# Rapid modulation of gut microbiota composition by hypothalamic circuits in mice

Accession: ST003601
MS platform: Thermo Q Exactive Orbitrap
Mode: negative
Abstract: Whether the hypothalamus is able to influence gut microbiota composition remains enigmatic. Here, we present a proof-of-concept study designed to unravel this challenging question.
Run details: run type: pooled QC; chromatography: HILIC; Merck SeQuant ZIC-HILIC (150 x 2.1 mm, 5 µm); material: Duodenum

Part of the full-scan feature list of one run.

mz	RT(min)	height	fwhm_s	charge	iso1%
141.9868	14.07	3.2e4	38	-	-
235.9539	14.13	2.2e5	45	-	-
71.0139	14.13	1.9e5	93	-	-
155.0474	14.13	1.4e5	93	-	-
349.1369	14.13	1.2e5	13	-	-
102.9578	14.13	9.9e4	51	-	-
281.0738	14.13	8.4e4	13	-	-
229.0037	14.13	7.7e4	51	-	-
267.9529	14.13	4.5e4	58	-	-
152.9971	14.13	4.0e4	32	-	-
232.9446	14.13	3.6e4	42	-	-
146.9246	14.13	3.1e4	42	-	-
218.0424	14.13	2.9e4	32	-	-
264.9343	14.13	2.6e4	19	-	-
170.9454	14.13	2.3e4	32	-	-
218.0788	14.18	3.9e5	16	-	-
182.9980	14.18	1.1e5	74	-	-
142.9829	14.18	6.3e4	48	-	-
154.9294	14.18	4.6e4	48	-	-
221.9033	14.18	4.5e4	48	-	-
141.0319	14.18	3.8e4	45	-	-
167.0473	14.18	3.3e4	29	-	-
138.0322	14.18	2.6e4	22	-	-
129.9770	14.23	3.5e5	51	-	-
86.0001	14.23	2.6e5	61	-	-
248.9603	14.23	7.8e4	35	-	-
121.9453	14.23	4.9e4	38	-	-
311.2227	14.23	3.7e4	32	-	-
325.2387	14.23	3.0e4	32	-	-
82.9466	14.23	3.0e4	48	-	-
362.8752	14.23	2.8e4	26	-	-
112.9386	14.29	2.7e5	13	-	-
160.8431	14.29	2.7e5	29	-	-
162.8403	14.29	2.7e5	32	-	-
164.8372	14.29	9.0e4	32	-	-
164.9486	14.29	5.7e4	32	-	-
431.1899	14.29	4.3e4	22	-	-
180.9007	14.29	3.7e4	42	-	-
226.9968	14.29	3.6e4	45	-	-
227.1406	14.29	3.1e4	26	-	-
84.0097	14.29	3.1e4	29	-	-
118.0062	14.29	3.1e4	29	-	-
102.0206	14.34	4.7e5	16	-	-
116.0367	14.34	3.6e5	16	-	-
144.0314	14.34	1.9e5	16	-	-
201.1252	14.34	1.8e5	16	-	-
158.0834	14.34	1.5e5	19	-	-
181.9482	14.34	8.1e4	45	-	-
174.0419	14.34	7.6e4	22	-	-
107.9951	14.34	6.1e4	48	-	-
217.9924	14.34	5.9e4	51	-	-
139.0049	14.34	5.1e4	61	-	-
368.1942	14.34	4.7e4	19	-	-
338.1835	14.39	1.9e5	13	-	-
248.0889	14.39	1.8e5	13	-	-
119.9483	14.39	1.7e5	45	-	-
91.0137	14.39	1.2e5	42	-	-
330.1421	14.39	1.2e5	13	-	-
228.9828	14.39	7.5e4	19	-	-
148.9713	14.39	4.1e4	42	-	-
144.9246	14.39	3.1e4	51	-	-
91.0287	14.45	1.1e5	16	-	-
181.9388	14.45	3.9e4	22	-	-
127.0526	14.45	3.6e4	58	-	-
233.9358	14.45	2.9e4	29	-	-
73.9708	14.45	2.9e4	26	-	-
170.0472	14.45	2.7e4	45	-	-
190.0190	14.45	2.2e4	16	-	-
92.0351	14.50	5.0e4	26	-	-
324.1680	14.50	4.3e4	26	-	-
594.1964	14.61	2.8e5	13	1	24
218.0360	14.61	2.4e5	35	-	-
274.0695	14.61	2.1e5	16	-	-
122.9866	14.61	1.9e5	16	-	-
229.0619	14.61	8.4e4	16	-	-
131.0726	14.61	7.7e4	87	-	-
507.1179	14.61	4.9e4	16	-	-
78.9587	14.61	4.7e4	22	-	-
450.2858	14.61	4.0e4	209	-	-
228.0743	14.66	1.1e5	13	-	-
479.1176	14.66	1.0e5	22	-	-
220.0330	14.66	7.0e4	32	-	-
78.9593	14.66	6.2e4	16	-	-
94.0121	14.66	5.9e4	80	-	-
317.0104	14.71	8.8e4	22	-	-
428.1207	14.71	7.2e4	26	-	-
272.0903	14.71	4.8e4	26	-	-
181.0728	14.71	3.4e4	67	-	-
143.0725	14.71	3.3e4	32	-	-
224.0783	14.71	2.4e4	16	-	-
130.0886	14.77	4.4e5	22	-	-
267.1460	14.77	4.1e5	22	-	-
90.9812	14.77	4.1e5	64	-	-
426.2724	14.77	1.0e5	13	-	-
159.0675	14.77	5.0e4	26	-	-
133.0104	14.77	4.8e4	26	-	-
245.0545	14.82	2.8e5	35	-	-
88.0412	14.82	1.1e5	38	-	-
310.9320	14.82	5.0e4	141	-	-
137.1057	14.82	4.9e4	22	-	-
108.0435	14.82	4.1e4	26	-	-
373.9948	14.82	3.7e4	29	-	-
220.9627	14.82	3.4e4	128	-	-
463.0940	14.82	3.0e4	26	-	-
253.1306	14.87	3.6e5	13	-	-
296.0517	14.87	2.6e5	32	-	-
320.1730	14.87	8.0e4	16	-	-
91.9907	14.87	6.3e4	58	-	-
194.0830	14.87	6.1e4	128	-	-
156.0677	14.87	4.2e4	77	-	-
208.0549	14.87	4.1e4	22	-	-
222.0272	14.87	3.9e4	16	-	-
312.9292	14.87	3.3e4	29	-	-
158.0470	14.87	3.2e4	22	-	-
213.1250	14.87	3.2e4	22	-	-
173.0829	14.87	3.0e4	26	-	-
146.9671	14.93	7.2e5	13	-	-
354.1786	14.93	2.3e5	13	-	-
146.0293	14.93	1.8e5	42	-	-
218.9652	14.93	1.8e5	93	-	-
372.2256	14.93	1.7e5	13	-	-
116.0730	14.93	1.4e5	26	-	-
329.2201	14.93	9.9e4	22	-	-
73.0296	14.93	7.5e4	22	-	-
213.0889	14.93	3.4e4	16	-	-
134.0010	14.93	3.1e4	87	-	-
118.0061	14.93	2.9e4	64	-	-
69.0095	14.93	2.9e4	19	-	-
171.0673	14.93	2.9e4	22	-	-
73.9707	14.93	1.8e4	16	-	-
455.2262	14.98	1.1e5	19	-	-
147.0311	14.98	8.0e4	77	-	-
229.0039	14.98	7.9e4	32	-	-
255.0292	14.98	6.1e4	32	-	-
160.0626	14.98	5.4e4	71	-	-
357.2253	14.98	3.0e4	35	-	-
178.0520	14.98	2.9e4	58	-	-
280.0261	15.03	2.9e5	19	-	-
182.9979	15.03	1.2e5	160	-	-
228.9827	15.03	7.9e4	26	-	-
246.9879	15.03	6.2e4	80	-	-
139.0049	15.03	4.8e4	74	-	-
173.0576	15.03	4.7e4	192	-	-
130.0407	15.03	3.8e4	22	-	-
176.0396	15.03	3.5e4	32	-	-
129.0328	15.03	3.4e4	64	-	-
217.1201	15.03	3.1e4	19	-	-
188.9826	15.03	3.0e4	22	-	-
216.9100	15.09	7.0e5	13	-	-
98.9569	15.09	3.8e5	13	-	-
164.9486	15.09	3.7e5	26	-	-
237.8885	15.09	2.4e5	10	-	-
134.8664	15.09	2.2e5	83	-	-
187.9427	15.09	2.0e5	29	-	-
377.9940	15.09	1.7e5	13	-	-
232.9319	15.09	1.5e5	38	-	-
229.9375	15.09	9.9e4	35	-	-
124.9853	15.09	9.5e4	16	-	-
232.8836	15.09	7.3e4	13	-	-
191.0205	15.09	6.9e4	38	-	-
88.9886	15.09	6.0e4	77	-	-
103.0048	15.09	5.8e4	183	-	-
267.9526	15.09	5.6e4	26	-	-
233.9303	15.09	4.8e4	48	-	-
355.2349	15.09	3.2e4	16	-	-
292.1666	15.14	2.0e5	13	-	-
186.9304	15.14	8.4e4	16	-	-
159.9663	15.14	7.4e4	29	-	-
196.8858	15.14	7.0e4	22	-	-
249.9424	15.14	5.8e4	64	-	-
190.0189	15.14	4.8e4	39	-	-
241.1196	15.14	3.7e4	35	-	-
215.1402	15.14	3.6e4	51	-	-
181.9386	15.20	2.2e5	32	-	-
136.8643	15.20	1.3e5	80	-	-
169.0517	15.20	1.1e5	83	-	-
154.9199	15.20	7.9e4	29	-	-
91.0975	15.20	4.1e4	39	-	-
84.9437	15.20	2.9e4	19	-	-
248.9220	15.25	2.4e5	39	-	-
286.1883	15.25	1.4e5	35	-	-
88.0046	15.25	5.5e4	299	-	-
61.9899	15.25	3.6e4	16	-	-
216.9193	15.25	3.4e4	19	-	-
90.9814	15.30	3.4e5	16	-	-
221.9033	15.30	4.3e4	35	-	-
114.0208	15.30	3.5e4	64	-	-
84.9913	15.30	3.2e4	29	-	-
82.9466	15.30	3.1e4	26	-	-
178.9783	15.30	3.0e4	39	-	-
132.8691	15.36	3.9e5	83	-	-
380.1214	15.36	2.1e5	13	-	-
175.0258	15.36	1.5e5	77	-	-
203.9373	15.36	1.0e5	61	-	-
254.0155	15.36	7.3e4	71	-	-
159.9731	15.36	4.3e4	42	-	-
152.9971	15.36	4.2e4	160	-	-
162.9835	15.36	3.3e4	77	-	-
329.2197	15.41	9.3e4	19	-	-
258.9156	15.41	6.1e4	48	-	-
